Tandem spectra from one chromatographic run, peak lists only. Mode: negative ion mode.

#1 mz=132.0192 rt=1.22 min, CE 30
77.0133 [100]
91.0290 [49]
106.1882 [22]
112.5088 [21]

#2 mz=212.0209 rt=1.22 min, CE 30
92.0494 [34]
134.0269 [6]
136.0427 [20]
141.0004 [29]
146.0964 [43]
148.1122 [100]
156.0113 [20]

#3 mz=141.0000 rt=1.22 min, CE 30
77.9985 [96]
118.7640 [100]

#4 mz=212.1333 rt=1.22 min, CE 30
92.0493 [26]
134.0269 [5]
136.0427 [21]
141.0005 [31]
146.0964 [43]
148.1122 [100]
156.0116 [22]

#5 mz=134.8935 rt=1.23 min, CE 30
112.6624 [2]
134.8937 [100]

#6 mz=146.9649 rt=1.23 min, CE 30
85.6948 [100]
91.0599 [88]
93.4158 [86]
125.3516 [91]

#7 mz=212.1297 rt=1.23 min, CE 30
92.0493 [31]
134.0266 [5]
136.0426 [18]
141.0004 [32]
146.0965 [48]
148.1122 [100]
156.0114 [22]

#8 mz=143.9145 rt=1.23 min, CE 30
99.9246 [100]
143.9146 [11]

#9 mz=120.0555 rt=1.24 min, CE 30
100.1526 [5]
115.4377 [5]
120.0556 [100]

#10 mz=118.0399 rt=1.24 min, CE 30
85.9385 [8]
91.0289 [44]
100.9247 [36]
118.0399 [100]

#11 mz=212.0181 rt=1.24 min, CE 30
92.0493 [25]
136.0426 [20]
141.0006 [28]
146.0965 [42]
148.1122 [100]
156.0113 [18]

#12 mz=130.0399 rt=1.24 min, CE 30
89.0131 [20]
130.0398 [100]

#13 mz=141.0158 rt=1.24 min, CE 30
70.9379 [55]
72.0383 [61]
105.9337 [62]
114.0085 [66]
141.0192 [100]

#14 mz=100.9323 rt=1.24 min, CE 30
92.7176 [2]
100.9323 [100]

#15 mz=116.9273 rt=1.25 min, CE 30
90.0086 [2]
99.9246 [23]
116.9271 [100]

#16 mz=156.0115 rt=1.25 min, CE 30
92.0493 [43]
129.0448 [3]
156.0115 [100]

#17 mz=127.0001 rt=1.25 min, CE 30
76.4998 [76]
92.8740 [100]
113.4827 [83]

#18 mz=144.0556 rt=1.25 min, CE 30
99.9245 [100]
144.0562 [6]

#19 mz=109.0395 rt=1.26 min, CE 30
71.0755 [13]
82.0284 [49]
89.1020 [13]
109.0394 [100]

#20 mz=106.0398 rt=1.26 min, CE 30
75.9209 [2]
79.0288 [3]
95.4576 [2]
106.0399 [100]

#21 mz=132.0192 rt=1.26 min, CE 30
77.0131 [68]
91.0289 [100]
114.8631 [40]

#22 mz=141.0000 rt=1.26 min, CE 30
121.1438 [100]

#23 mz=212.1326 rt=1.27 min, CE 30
92.0493 [31]
136.0426 [22]
141.0005 [30]
146.0965 [49]
148.1122 [100]
156.0116 [26]

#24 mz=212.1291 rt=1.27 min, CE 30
92.0493 [31]
134.0270 [5]
136.0426 [19]
141.0005 [31]
146.0966 [42]
148.1122 [100]
156.0115 [21]

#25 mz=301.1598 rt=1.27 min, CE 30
286.1368 [32]
301.1600 [100]

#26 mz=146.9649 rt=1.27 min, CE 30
94.9397 [100]

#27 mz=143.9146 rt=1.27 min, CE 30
99.9247 [100]
143.9149 [4]

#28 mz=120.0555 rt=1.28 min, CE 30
80.2933 [5]
120.0555 [100]

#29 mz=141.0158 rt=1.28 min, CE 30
75.6737 [23]
96.1210 [28]
137.6023 [23]
141.0194 [100]

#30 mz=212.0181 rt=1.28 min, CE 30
92.0493 [29]
136.0427 [24]
141.0006 [32]
146.0965 [50]
148.1121 [100]
156.0115 [20]

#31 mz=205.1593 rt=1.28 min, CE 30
205.1593 [100]

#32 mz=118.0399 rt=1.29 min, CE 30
91.0290 [37]
94.8593 [7]
100.9246 [30]
118.0398 [100]

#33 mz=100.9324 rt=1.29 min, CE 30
70.7681 [1]
86.4725 [2]
95.9334 [2]
100.9323 [100]

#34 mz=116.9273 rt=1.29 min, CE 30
90.0083 [3]
99.9246 [23]
116.9271 [100]

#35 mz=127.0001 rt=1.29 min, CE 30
79.3827 [100]
83.7995 [91]
119.6080 [96]

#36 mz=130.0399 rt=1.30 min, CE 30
75.8371 [13]
75.8459 [18]
86.0294 [13]
89.0132 [33]
130.0403 [100]

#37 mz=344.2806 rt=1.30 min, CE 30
153.3601 [76]
153.4842 [87]
220.7321 [100]
271.4092 [74]
277.6686 [77]
286.0868 [79]

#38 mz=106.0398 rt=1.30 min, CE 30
79.0293 [3]
81.6144 [2]
106.0398 [100]

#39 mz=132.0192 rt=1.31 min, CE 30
77.0133 [98]
91.0289 [100]

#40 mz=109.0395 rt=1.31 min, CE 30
81.0443 [11]
82.0286 [36]
109.0397 [100]

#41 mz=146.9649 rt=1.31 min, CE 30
74.4394 [89]
79.1340 [100]
100.1104 [100]
143.5128 [93]

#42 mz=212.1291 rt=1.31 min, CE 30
92.0494 [29]
134.0271 [5]
136.0427 [23]
141.0006 [33]
146.0965 [46]
148.1122 [100]
156.0116 [18]

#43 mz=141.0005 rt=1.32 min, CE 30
110.7633 [86]
114.0085 [100]
138.2057 [74]

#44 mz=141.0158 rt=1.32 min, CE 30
89.0625 [15]
90.0807 [15]
114.0085 [27]
124.1043 [16]
141.0196 [100]

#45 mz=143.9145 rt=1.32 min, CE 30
99.9246 [100]
129.0310 [4]
143.9150 [12]

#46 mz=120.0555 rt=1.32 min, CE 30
91.9708 [5]
120.0555 [100]

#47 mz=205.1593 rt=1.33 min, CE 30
205.1143 [1]
205.1593 [100]
205.1953 [1]
205.2058 [1]
205.2172 [1]

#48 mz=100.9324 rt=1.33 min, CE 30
77.7619 [2]
100.9323 [100]

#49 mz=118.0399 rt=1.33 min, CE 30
91.0288 [45]
100.9244 [33]
118.0397 [100]

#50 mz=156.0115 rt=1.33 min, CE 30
78.9720 [2]
79.9798 [2]
92.0493 [41]
129.0446 [2]
156.0116 [100]

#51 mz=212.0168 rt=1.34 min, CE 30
92.0493 [30]
136.0426 [20]
141.0003 [32]
146.0965 [43]
148.1122 [100]
156.0114 [23]

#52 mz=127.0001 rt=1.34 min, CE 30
77.3160 [76]
122.8158 [100]

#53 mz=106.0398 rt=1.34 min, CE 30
72.8155 [2]
79.6066 [2]
90.0081 [3]
90.8073 [2]
93.2665 [2]
106.0398 [100]

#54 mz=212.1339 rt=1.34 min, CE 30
92.0492 [28]
134.0273 [6]
136.0427 [22]
141.0005 [27]
146.0964 [45]
148.1121 [100]
156.0115 [20]

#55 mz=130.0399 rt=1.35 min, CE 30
70.4222 [8]
70.9864 [10]
89.0134 [39]
130.0402 [100]

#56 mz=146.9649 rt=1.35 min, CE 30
86.0963 [91]
136.5884 [100]

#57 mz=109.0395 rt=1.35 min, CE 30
77.1192 [12]
82.0283 [27]
109.0395 [100]

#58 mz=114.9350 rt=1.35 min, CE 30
85.9478 [2]
97.9302 [3]
114.9349 [100]

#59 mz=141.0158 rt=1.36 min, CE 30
114.0086 [33]
141.0196 [100]

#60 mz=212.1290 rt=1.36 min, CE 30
92.0494 [25]
136.0427 [21]
141.0003 [31]
146.0965 [46]
148.1121 [100]
156.0114 [20]

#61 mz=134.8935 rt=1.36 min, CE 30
74.8069 [2]
78.1607 [2]
95.6858 [2]
103.6274 [2]
120.6213 [2]
126.0317 [2]
134.8936 [100]

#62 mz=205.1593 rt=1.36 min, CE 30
205.1593 [100]

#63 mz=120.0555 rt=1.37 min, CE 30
76.3514 [6]
93.2262 [6]
108.3783 [5]
120.0555 [100]

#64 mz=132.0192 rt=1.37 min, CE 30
77.0134 [100]
91.0291 [51]

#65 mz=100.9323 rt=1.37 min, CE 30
99.1184 [2]
100.9323 [100]

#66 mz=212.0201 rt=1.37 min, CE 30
92.0493 [34]
136.0426 [21]
141.0004 [32]
146.0966 [46]
148.1122 [100]
156.0116 [22]

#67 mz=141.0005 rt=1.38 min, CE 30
82.2901 [100]
132.1405 [80]

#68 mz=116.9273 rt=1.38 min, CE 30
90.0084 [3]
99.9246 [23]
116.9271 [100]

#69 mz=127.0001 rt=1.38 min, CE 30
77.2628 [100]
103.2527 [85]
113.2016 [84]

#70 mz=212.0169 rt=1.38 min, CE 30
92.0493 [29]
134.0270 [6]
136.0429 [21]
141.0003 [29]
146.0965 [45]
148.1122 [100]
156.0115 [20]
212.0136 [7]

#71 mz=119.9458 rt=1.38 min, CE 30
75.5121 [93]
79.0286 [96]
115.4460 [100]

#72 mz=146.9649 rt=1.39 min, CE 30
75.5248 [91]
101.3600 [100]
114.6928 [98]

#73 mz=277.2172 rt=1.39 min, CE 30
116.9273 [1]
220.2266 [1]
233.2260 [1]
273.8306 [1]
277.2174 [100]

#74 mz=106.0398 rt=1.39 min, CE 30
78.5165 [2]
83.5891 [3]
106.0398 [100]

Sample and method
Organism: Homo sapiens
Instrument: Thermo Q Exactive HF hybrid Orbitrap
Study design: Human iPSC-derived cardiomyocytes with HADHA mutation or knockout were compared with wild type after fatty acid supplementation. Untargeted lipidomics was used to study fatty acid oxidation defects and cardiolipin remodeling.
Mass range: lowmz
Treatment: fatty acid supplementation
Time: 12 days
Method: reversed phase C18, negative mode
Material: iPSC-derived cardiomyocytes
Genotype: wild type
Dataset: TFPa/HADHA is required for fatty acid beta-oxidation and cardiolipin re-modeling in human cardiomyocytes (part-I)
